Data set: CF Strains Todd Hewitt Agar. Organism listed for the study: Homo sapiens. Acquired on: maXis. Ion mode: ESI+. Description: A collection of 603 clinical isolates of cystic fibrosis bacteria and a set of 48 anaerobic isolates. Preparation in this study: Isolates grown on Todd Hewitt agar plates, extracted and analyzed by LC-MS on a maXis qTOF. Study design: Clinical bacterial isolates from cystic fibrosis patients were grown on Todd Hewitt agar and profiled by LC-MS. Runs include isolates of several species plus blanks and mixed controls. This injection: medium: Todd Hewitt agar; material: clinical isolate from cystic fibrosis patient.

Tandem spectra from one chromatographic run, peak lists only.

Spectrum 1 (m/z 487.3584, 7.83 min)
| Mass | I |
| :--- | :--- |
| 96.922 | 9 |
| 133.084 | 10 |
| 140.071 | 11 |
| 142.937 | 9 |
| 149.023 | 12 |
| 152.951 | 12 |
| 162.049 | 7 |
| 163.179 | 11 |
| 169.054 | 15 |
| 174.988 | 11 |
| 175.028 | 11 |
| 197.864 | 8 |
| 231.107 | 15 |
| 296.855 | 13 |
| 300.866 | 7 |
| 302.340 | 5 |
| 325.153 | 7 |
| 352.150 | 10 |
| 355.238 | 11 |
| 357.148 | 11 |
| 359.258 | 16 |
| 372.951 | 7 |
| 400.237 | 8 |
| 404.955 | 10 |
| 428.235 | 7 |
| 445.188 | 11 |
| 460.326 | 9 |
| 487.357 | 100 |

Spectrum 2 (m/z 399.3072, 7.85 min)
| Mass | I |
| :--- | :--- |
| 105.046 | 13 |
| 107.964 | 12 |
| 147.117 | 6 |
| 151.015 | 8 |
| 174.032 | 7 |
| 177.008 | 9 |
| 187.969 | 7 |
| 190.844 | 5 |
| 191.130 | 7 |
| 198.068 | 7 |
| 246.936 | 5 |
| 258.160 | 9 |
| 272.231 | 8 |
| 283.266 | 6 |
| 301.135 | 8 |
| 309.205 | 10 |
| 313.200 | 9 |
| 313.295 | 5 |
| 315.180 | 7 |
| 331.214 | 7 |
| 382.427 | 9 |
| 399.308 | 100 |

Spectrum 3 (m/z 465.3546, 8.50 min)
| Mass | I |
| :--- | :--- |
| 97.991 | 13 |
| 138.053 | 10 |
| 167.008 | 14 |
| 176.060 | 10 |
| 193.017 | 11 |
| 208.949 | 10 |
| 216.993 | 12 |
| 224.134 | 12 |
| 228.985 | 13 |
| 242.307 | 12 |
| 251.080 | 15 |
| 271.222 | 10 |
| 283.143 | 10 |
| 305.185 | 11 |
| 311.298 | 10 |
| 312.300 | 12 |
| 337.160 | 11 |
| 353.227 | 31 |
| 354.238 | 12 |
| 368.347 | 11 |
| 369.137 | 10 |
| 404.324 | 10 |
| 409.304 | 9 |
| 422.654 | 14 |
| 424.242 | 9 |
| 461.906 | 9 |
| 463.334 | 10 |
| 465.355 | 100 |

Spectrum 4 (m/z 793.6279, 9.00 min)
| Mass | I |
| :--- | :--- |
| 95.032 | 13 |
| 110.137 | 14 |
| 150.086 | 20 |
| 164.011 | 13 |
| 178.115 | 13 |
| 192.133 | 13 |
| 195.081 | 12 |
| 199.178 | 16 |
| 206.150 | 14 |
| 209.115 | 14 |
| 209.147 | 11 |
| 220.162 | 34 |
| 221.176 | 60 |
| 222.179 | 17 |
| 236.161 | 64 |
| 237.162 | 19 |
| 248.172 | 15 |
| 249.173 | 22 |
| 250.177 | 100 |
| 266.171 | 52 |
| 294.168 | 14 |
| 322.196 | 12 |
| 342.768 | 14 |
| 355.182 | 11 |
| 362.301 | 20 |
| 661.386 | 14 |
| 664.452 | 19 |
| 705.920 | 14 |

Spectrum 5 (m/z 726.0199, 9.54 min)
| Mass | I |
| :--- | :--- |
| 115.073 | 11 |
| 120.964 | 13 |
| 157.082 | 10 |
| 157.129 | 10 |
| 161.094 | 13 |
| 186.124 | 13 |
| 188.130 | 12 |
| 206.134 | 13 |
| 219.115 | 13 |
| 233.175 | 14 |
| 259.881 | 13 |
| 271.219 | 12 |
| 278.184 | 12 |
| 312.838 | 12 |
| 385.298 | 12 |
| 432.045 | 11 |
| 490.882 | 12 |
| 529.349 | 12 |
| 589.541 | 11 |
| 609.614 | 14 |
| 616.367 | 11 |
| 640.380 | 12 |
| 685.435 | 100 |
| 685.568 | 12 |
| 686.442 | 83 |
| 687.438 | 25 |
| 690.169 | 11 |
| 723.532 | 18 |

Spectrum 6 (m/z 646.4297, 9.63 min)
| Mass | I |
| :--- | :--- |
| 117.092 | 16 |
| 125.956 | 15 |
| 132.846 | 17 |
| 139.034 | 15 |
| 159.114 | 13 |
| 162.057 | 15 |
| 164.914 | 12 |
| 171.116 | 12 |
| 187.174 | 14 |
| 206.199 | 12 |
| 223.112 | 16 |
| 234.150 | 15 |
| 235.151 | 13 |
| 236.164 | 15 |
| 251.087 | 13 |
| 270.238 | 19 |
| 308.193 | 16 |
| 335.210 | 15 |
| 362.165 | 15 |
| 422.181 | 14 |
| 435.955 | 14 |
| 441.313 | 16 |
| 478.854 | 13 |
| 535.311 | 16 |
| 584.366 | 15 |
| 586.401 | 35 |
| 630.369 | 15 |
| 646.431 | 100 |

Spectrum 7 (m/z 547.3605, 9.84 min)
| Mass | I |
| :--- | :--- |
| 87.042 | 9 |
| 94.124 | 12 |
| 108.980 | 10 |
| 149.128 | 9 |
| 157.083 | 100 |
| 158.086 | 24 |
| 160.119 | 10 |
| 184.073 | 11 |
| 184.883 | 8 |
| 251.174 | 10 |
| 267.148 | 8 |
| 279.189 | 9 |
| 289.010 | 8 |
| 298.343 | 14 |
| 301.187 | 9 |
| 340.779 | 9 |
| 364.993 | 9 |
| 378.198 | 8 |
| 413.265 | 55 |
| 414.270 | 20 |
| 415.269 | 13 |
| 504.318 | 8 |
| 537.249 | 8 |
| 544.359 | 9 |
| 545.315 | 8 |
| 545.352 | 8 |
| 545.400 | 12 |
| 545.501 | 9 |

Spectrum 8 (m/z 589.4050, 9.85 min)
| Mass | I |
| :--- | :--- |
| 102.009 | 12 |
| 135.006 | 10 |
| 176.065 | 19 |
| 184.891 | 9 |
| 184.915 | 9 |
| 192.090 | 10 |
| 195.100 | 12 |
| 199.131 | 100 |
| 199.160 | 10 |
| 200.133 | 24 |
| 201.146 | 10 |
| 237.117 | 9 |
| 240.965 | 14 |
| 247.211 | 13 |
| 274.245 | 11 |
| 277.812 | 11 |
| 284.817 | 9 |
| 286.989 | 11 |
| 309.181 | 10 |
| 343.276 | 13 |
| 344.773 | 12 |
| 401.244 | 10 |
| 413.267 | 30 |
| 415.318 | 10 |
| 426.078 | 10 |
| 551.332 | 11 |
| 587.552 | 29 |
| 587.610 | 10 |

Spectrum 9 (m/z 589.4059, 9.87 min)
| Mass | I |
| :--- | :--- |
| 90.974 | 9 |
| 129.074 | 15 |
| 130.996 | 9 |
| 184.897 | 9 |
| 195.103 | 12 |
| 197.118 | 14 |
| 198.976 | 11 |
| 199.131 | 100 |
| 199.161 | 16 |
| 200.124 | 12 |
| 208.096 | 11 |
| 210.754 | 14 |
| 213.151 | 11 |
| 226.956 | 11 |
| 291.228 | 12 |
| 294.173 | 14 |
| 301.059 | 9 |
| 317.220 | 9 |
| 342.775 | 13 |
| 370.797 | 10 |
| 385.232 | 12 |
| 413.267 | 10 |
| 414.261 | 10 |
| 463.283 | 11 |
| 489.012 | 11 |
| 529.468 | 11 |
| 565.876 | 10 |
| 587.553 | 12 |

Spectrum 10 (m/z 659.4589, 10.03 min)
| Mass | I |
| :--- | :--- |
| 80.950 | 19 |
| 107.086 | 13 |
| 117.091 | 13 |
| 137.062 | 14 |
| 196.108 | 15 |
| 221.145 | 14 |
| 226.953 | 14 |
| 251.137 | 13 |
| 269.151 | 13 |
| 269.865 | 14 |
| 284.808 | 15 |
| 327.032 | 14 |
| 353.201 | 14 |
| 356.022 | 14 |
| 361.195 | 13 |
| 381.286 | 14 |
| 383.280 | 14 |
| 403.258 | 14 |
| 406.947 | 14 |
| 419.331 | 14 |
| 547.336 | 20 |
| 577.484 | 22 |
| 578.460 | 13 |
| 599.438 | 20 |
| 600.436 | 19 |
| 618.506 | 13 |
| 656.447 | 14 |
| 659.458 | 100 |

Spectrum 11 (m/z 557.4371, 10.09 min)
| Mass | I |
| :--- | :--- |
| 87.047 | 6 |
| 132.985 | 5 |
| 133.084 | 4 |
| 157.117 | 4 |
| 163.119 | 4 |
| 183.093 | 5 |
| 184.888 | 13 |
| 213.049 | 5 |
| 228.870 | 5 |
| 255.001 | 5 |
| 257.222 | 6 |
| 260.231 | 5 |
| 264.132 | 5 |
| 273.098 | 5 |
| 280.157 | 5 |
| 311.290 | 6 |
| 313.172 | 6 |
| 337.974 | 5 |
| 350.995 | 5 |
| 404.776 | 6 |
| 420.243 | 5 |
| 430.270 | 6 |
| 461.410 | 5 |
| 475.527 | 5 |
| 519.262 | 6 |
| 555.375 | 4 |
| 555.426 | 5 |
| 557.436 | 100 |

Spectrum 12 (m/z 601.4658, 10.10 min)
| Mass | I |
| :--- | :--- |
| 118.089 | 10 |
| 132.983 | 8 |
| 161.015 | 13 |
| 161.129 | 10 |
| 166.126 | 10 |
| 183.144 | 13 |
| 184.894 | 9 |
| 187.147 | 8 |
| 205.113 | 9 |
| 209.052 | 8 |
| 245.187 | 12 |
| 289.970 | 9 |
| 298.289 | 8 |
| 372.195 | 10 |
| 372.230 | 10 |
| 386.904 | 11 |
| 398.727 | 8 |
| 409.183 | 9 |
| 460.378 | 12 |
| 475.029 | 9 |
| 475.349 | 8 |
| 545.362 | 11 |
| 546.412 | 11 |
| 565.980 | 8 |
| 598.625 | 8 |
| 599.380 | 8 |
| 599.450 | 8 |
| 601.461 | 100 |

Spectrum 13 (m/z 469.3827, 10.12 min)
| Mass | I |
| :--- | :--- |
| 81.883 | 4 |
| 109.065 | 4 |
| 118.084 | 5 |
| 154.084 | 5 |
| 184.885 | 4 |
| 198.964 | 7 |
| 209.155 | 3 |
| 211.092 | 3 |
| 212.234 | 4 |
| 215.087 | 3 |
| 217.195 | 3 |
| 242.956 | 3 |
| 247.098 | 3 |
| 253.125 | 5 |
| 267.187 | 3 |
| 267.281 | 4 |
| 269.215 | 4 |
| 283.256 | 3 |
| 339.163 | 3 |
| 422.078 | 4 |
| 425.335 | 3 |
| 426.311 | 3 |
| 431.309 | 3 |
| 467.128 | 3 |
| 467.196 | 4 |
| 467.330 | 3 |
| 467.532 | 3 |
| 469.384 | 100 |

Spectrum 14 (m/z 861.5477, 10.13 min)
| Mass | I |
| :--- | :--- |
| 149.058 | 23 |
| 200.125 | 17 |
| 266.813 | 15 |
| 267.114 | 15 |
| 296.167 | 16 |
| 341.922 | 14 |
| 387.192 | 16 |
| 415.175 | 100 |
| 471.235 | 85 |
| 471.315 | 15 |
| 472.242 | 58 |
| 473.262 | 14 |
| 527.295 | 74 |
| 527.356 | 14 |
| 527.388 | 18 |
| 528.305 | 82 |
| 563.230 | 25 |
| 581.229 | 41 |
| 582.245 | 16 |
| 619.288 | 25 |
| 620.289 | 17 |
| 637.300 | 15 |
| 638.282 | 23 |
| 675.357 | 21 |
| 688.841 | 15 |
| 731.395 | 17 |
| 732.417 | 20 |
| 861.547 | 36 |

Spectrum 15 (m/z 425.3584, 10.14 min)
| Mass | I |
| :--- | :--- |
| 135.117 | 11 |
| 140.993 | 12 |
| 165.826 | 14 |
| 176.073 | 12 |
| 184.888 | 11 |
| 186.886 | 13 |
| 190.106 | 12 |
| 225.088 | 10 |
| 347.362 | 6 |
| 375.273 | 8 |
| 381.270 | 5 |
| 401.049 | 8 |
| 423.341 | 9 |
| 425.356 | 100 |

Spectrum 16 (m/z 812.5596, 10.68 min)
| Mass | I |
| :--- | :--- |
| 87.046 | 57 |
| 145.088 | 29 |
| 159.132 | 34 |
| 176.132 | 34 |
| 186.126 | 32 |
| 200.121 | 72 |
| 203.130 | 76 |
| 229.147 | 60 |
| 233.167 | 60 |
| 256.190 | 35 |
| 258.163 | 100 |
| 259.161 | 40 |
| 261.172 | 54 |
| 287.686 | 42 |
| 306.938 | 30 |
| 314.222 | 30 |
| 348.894 | 32 |
| 400.226 | 29 |
| 409.860 | 38 |
| 488.332 | 29 |
| 508.130 | 31 |
| 518.064 | 33 |
| 533.819 | 30 |
| 646.889 | 37 |
| 679.542 | 30 |
| 683.449 | 30 |
| 692.339 | 38 |
| 810.118 | 30 |

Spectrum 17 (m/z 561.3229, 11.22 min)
| Mass | I |
| :--- | :--- |
| 96.926 | 17 |
| 127.071 | 15 |
| 134.016 | 14 |
| 159.004 | 18 |
| 162.052 | 19 |
| 162.994 | 13 |
| 176.071 | 24 |
| 181.081 | 14 |
| 184.975 | 15 |
| 191.026 | 14 |
| 195.130 | 16 |
| 202.992 | 13 |
| 203.034 | 14 |
| 207.970 | 18 |
| 215.029 | 15 |
| 226.953 | 13 |
| 269.036 | 15 |
| 282.280 | 25 |
| 289.991 | 15 |
| 290.956 | 15 |
| 365.035 | 14 |
| 383.135 | 14 |
| 411.325 | 16 |
| 515.317 | 28 |
| 524.826 | 15 |
| 559.374 | 62 |
| 559.516 | 100 |
| 561.324 | 54 |

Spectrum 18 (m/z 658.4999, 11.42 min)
| Mass | I |
| :--- | :--- |
| 158.972 | 16 |
| 175.138 | 10 |
| 176.066 | 12 |
| 225.073 | 10 |
| 226.949 | 12 |
| 242.118 | 10 |
| 243.093 | 10 |
| 256.906 | 13 |
| 286.087 | 13 |
| 324.960 | 10 |
| 330.965 | 11 |
| 361.228 | 10 |
| 416.271 | 10 |
| 431.169 | 10 |
| 431.235 | 11 |
| 469.029 | 10 |
| 478.327 | 12 |
| 489.317 | 13 |
| 515.351 | 10 |
| 525.231 | 10 |
| 544.359 | 32 |
| 546.384 | 15 |
| 547.379 | 10 |
| 615.872 | 10 |
| 653.007 | 10 |
| 655.432 | 10 |
| 656.487 | 37 |
| 658.505 | 100 |

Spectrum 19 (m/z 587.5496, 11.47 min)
| Mass | I |
| :--- | :--- |
| 115.074 | 16 |
| 118.085 | 14 |
| 134.015 | 18 |
| 158.967 | 13 |
| 176.069 | 13 |
| 184.890 | 31 |
| 185.889 | 14 |
| 206.954 | 12 |
| 224.880 | 14 |
| 226.954 | 15 |
| 244.047 | 14 |
| 270.932 | 14 |
| 272.974 | 12 |
| 319.051 | 14 |
| 378.211 | 12 |
| 378.822 | 13 |
| 386.901 | 13 |
| 386.995 | 16 |
| 405.950 | 13 |
| 429.278 | 13 |
| 459.320 | 29 |
| 508.799 | 13 |
| 527.062 | 14 |
| 554.384 | 12 |
| 569.311 | 12 |
| 585.033 | 16 |
| 585.488 | 14 |
| 587.550 | 100 |

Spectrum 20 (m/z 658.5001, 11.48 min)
| Mass | I |
| :--- | :--- |
| 44.966 | 10 |
| 90.976 | 10 |
| 124.084 | 10 |
| 161.131 | 9 |
| 181.948 | 10 |
| 200.954 | 12 |
| 203.139 | 10 |
| 216.923 | 19 |
| 224.143 | 9 |
| 235.153 | 10 |
| 245.990 | 10 |
| 247.201 | 8 |
| 273.074 | 9 |
| 296.985 | 10 |
| 302.983 | 9 |
| 310.101 | 9 |
| 371.156 | 15 |
| 423.951 | 8 |
| 424.966 | 8 |
| 434.256 | 9 |
| 467.051 | 16 |
| 483.903 | 9 |
| 522.605 | 8 |
| 546.380 | 15 |
| 547.379 | 17 |
| 549.342 | 9 |
| 656.480 | 12 |
| 658.501 | 100 |

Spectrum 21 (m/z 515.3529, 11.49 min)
| Mass | I |
| :--- | :--- |
| 90.974 | 11 |
| 107.966 | 12 |
| 145.101 | 13 |
| 155.968 | 13 |
| 158.963 | 15 |
| 162.059 | 11 |
| 162.948 | 13 |
| 163.060 | 13 |
| 176.063 | 27 |
| 177.048 | 13 |
| 184.883 | 11 |
| 213.162 | 11 |
| 256.954 | 12 |
| 268.241 | 17 |
| 269.251 | 11 |
| 309.139 | 14 |
| 318.946 | 12 |
| 346.143 | 14 |
| 359.224 | 11 |
| 381.002 | 13 |
| 408.797 | 11 |
| 413.254 | 12 |
| 467.304 | 12 |
| 469.324 | 12 |
| 469.408 | 16 |
| 508.985 | 12 |
| 513.331 | 13 |
| 515.354 | 100 |

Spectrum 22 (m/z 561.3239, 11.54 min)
| Mass | I |
| :--- | :--- |
| 145.089 | 14 |
| 149.023 | 12 |
| 158.960 | 24 |
| 160.967 | 11 |
| 175.037 | 11 |
| 176.064 | 12 |
| 184.979 | 11 |
| 222.971 | 12 |
| 237.983 | 12 |
| 270.769 | 13 |
| 282.271 | 14 |
| 287.136 | 12 |
| 305.176 | 12 |
| 311.319 | 11 |
| 357.229 | 14 |
| 392.128 | 12 |
| 424.277 | 11 |
| 449.291 | 13 |
| 479.256 | 12 |
| 500.550 | 11 |
| 514.394 | 14 |
| 516.306 | 23 |
| 540.001 | 12 |
| 558.388 | 11 |
| 558.520 | 13 |
| 559.374 | 65 |
| 559.510 | 51 |
| 561.321 | 100 |

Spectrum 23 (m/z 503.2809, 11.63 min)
| Mass | I |
| :--- | :--- |
| 71.063 | 10 |
| 91.984 | 12 |
| 119.086 | 10 |
| 135.000 | 11 |
| 146.931 | 8 |
| 162.049 | 12 |
| 162.992 | 10 |
| 175.032 | 9 |
| 176.062 | 10 |
| 184.889 | 11 |
| 185.885 | 10 |
| 202.903 | 9 |
| 230.041 | 14 |
| 235.119 | 9 |
| 237.101 | 11 |
| 242.844 | 8 |
| 252.877 | 11 |
| 282.894 | 14 |
| 301.082 | 9 |
| 305.156 | 10 |
| 371.162 | 11 |
| 432.997 | 10 |
| 447.294 | 10 |
| 457.276 | 13 |
| 498.329 | 9 |
| 501.338 | 12 |
| 501.392 | 11 |
| 503.281 | 100 |

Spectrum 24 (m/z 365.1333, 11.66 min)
| Mass | I |
| :--- | :--- |
| 72.105 | 38 |
| 90.972 | 48 |
| 95.081 | 60 |
| 132.982 | 47 |
| 149.130 | 24 |
| 162.051 | 40 |
| 162.998 | 49 |
| 183.186 | 100 |
| 184.885 | 34 |
| 194.092 | 44 |
| 201.165 | 40 |
| 281.325 | 33 |
| 305.128 | 53 |
| 349.319 | 48 |
| 363.182 | 24 |

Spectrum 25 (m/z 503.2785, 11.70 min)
| Mass | I |
| :--- | :--- |
| 168.073 | 15 |
| 175.132 | 13 |
| 190.021 | 12 |
| 226.952 | 12 |
| 255.244 | 11 |
| 283.155 | 12 |
| 300.971 | 7 |
| 315.669 | 18 |
| 341.097 | 8 |
| 341.187 | 13 |
| 352.294 | 6 |
| 356.234 | 14 |
| 357.259 | 16 |
| 361.211 | 12 |
| 367.171 | 15 |
| 369.357 | 11 |
| 371.170 | 11 |
| 373.302 | 7 |
| 399.221 | 16 |
| 457.277 | 11 |
| 457.343 | 8 |
| 458.262 | 13 |
| 458.330 | 7 |
| 490.774 | 11 |
| 500.746 | 13 |
| 501.333 | 10 |
| 501.414 | 10 |
| 503.276 | 100 |

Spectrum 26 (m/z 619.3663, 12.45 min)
| Mass | I |
| :--- | :--- |
| 90.974 | 16 |
| 158.966 | 14 |
| 162.057 | 18 |
| 171.012 | 20 |
| 174.048 | 15 |
| 177.065 | 13 |
| 231.241 | 16 |
| 243.950 | 15 |
| 245.109 | 14 |
| 296.904 | 15 |
| 298.932 | 14 |
| 299.104 | 16 |
| 320.863 | 13 |
| 329.232 | 14 |
| 338.070 | 17 |
| 358.141 | 16 |
| 360.194 | 13 |
| 362.204 | 13 |
| 365.952 | 14 |
| 368.943 | 13 |
| 482.987 | 13 |
| 484.058 | 16 |
| 549.279 | 15 |
| 553.255 | 14 |
| 574.363 | 15 |
| 594.969 | 21 |
| 616.570 | 15 |
| 619.367 | 100 |

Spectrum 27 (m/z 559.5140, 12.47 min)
| Mass | I |
| :--- | :--- |
| 87.045 | 18 |
| 132.984 | 13 |
| 135.006 | 13 |
| 151.071 | 11 |
| 175.031 | 15 |
| 181.954 | 12 |
| 184.983 | 18 |
| 185.892 | 18 |
| 199.130 | 11 |
| 216.921 | 14 |
| 226.948 | 19 |
| 230.993 | 14 |
| 242.929 | 12 |
| 250.967 | 15 |
| 270.028 | 12 |
| 288.946 | 12 |
| 357.147 | 16 |
| 364.986 | 12 |
| 388.254 | 12 |
| 429.145 | 12 |
| 433.219 | 12 |
| 501.314 | 12 |
| 510.772 | 17 |
| 515.319 | 14 |
| 515.387 | 19 |
| 557.431 | 19 |
| 557.466 | 16 |
| 559.514 | 100 |

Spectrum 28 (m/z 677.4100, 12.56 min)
| Mass | I |
| :--- | :--- |
| 117.091 | 15 |
| 159.966 | 14 |
| 176.071 | 25 |
| 226.951 | 12 |
| 227.976 | 15 |
| 233.912 | 13 |
| 242.196 | 16 |
| 252.870 | 12 |
| 258.298 | 17 |
| 270.992 | 16 |
| 287.145 | 13 |
| 357.172 | 13 |
| 364.892 | 16 |
| 388.855 | 14 |
| 396.786 | 20 |
| 397.135 | 14 |
| 416.025 | 14 |
| 440.092 | 16 |
| 473.264 | 13 |
| 495.329 | 13 |
| 531.320 | 16 |
| 533.416 | 17 |
| 538.437 | 15 |
| 540.440 | 12 |
| 585.553 | 12 |
| 606.993 | 14 |
| 674.592 | 13 |
| 677.411 | 100 |

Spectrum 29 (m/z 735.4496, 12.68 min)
| Mass | I |
| :--- | :--- |
| 87.049 | 16 |
| 158.964 | 14 |
| 175.031 | 15 |
| 184.211 | 15 |
| 190.903 | 12 |
| 200.120 | 13 |
| 226.950 | 12 |
| 270.997 | 14 |
| 322.732 | 19 |
| 346.859 | 12 |
| 352.894 | 12 |
| 362.930 | 18 |
| 363.962 | 14 |
| 375.186 | 17 |
| 379.232 | 14 |
| 392.871 | 13 |
| 400.270 | 14 |
| 430.913 | 28 |
| 448.028 | 14 |
| 464.936 | 14 |
| 498.914 | 14 |
| 535.805 | 12 |
| 649.995 | 13 |
| 668.883 | 12 |
| 669.788 | 12 |
| 733.484 | 21 |
| 733.542 | 31 |
| 735.451 | 100 |

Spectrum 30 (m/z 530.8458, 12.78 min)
| Mass | I |
| :--- | :--- |
| 89.012 | 12 |
| 90.979 | 15 |
| 132.986 | 11 |
| 143.017 | 32 |
| 144.020 | 10 |
| 158.967 | 21 |
| 161.027 | 11 |
| 163.064 | 13 |
| 175.027 | 10 |
| 176.070 | 25 |
| 215.110 | 12 |
| 226.951 | 100 |
| 227.962 | 11 |
| 252.151 | 10 |
| 261.283 | 10 |
| 270.014 | 13 |
| 304.823 | 13 |
| 323.023 | 12 |
| 329.212 | 22 |
| 329.241 | 11 |
| 355.073 | 10 |
| 357.170 | 15 |
| 363.945 | 9 |
| 371.164 | 10 |
| 394.329 | 10 |
| 396.117 | 13 |
| 471.245 | 12 |
| 523.592 | 10 |
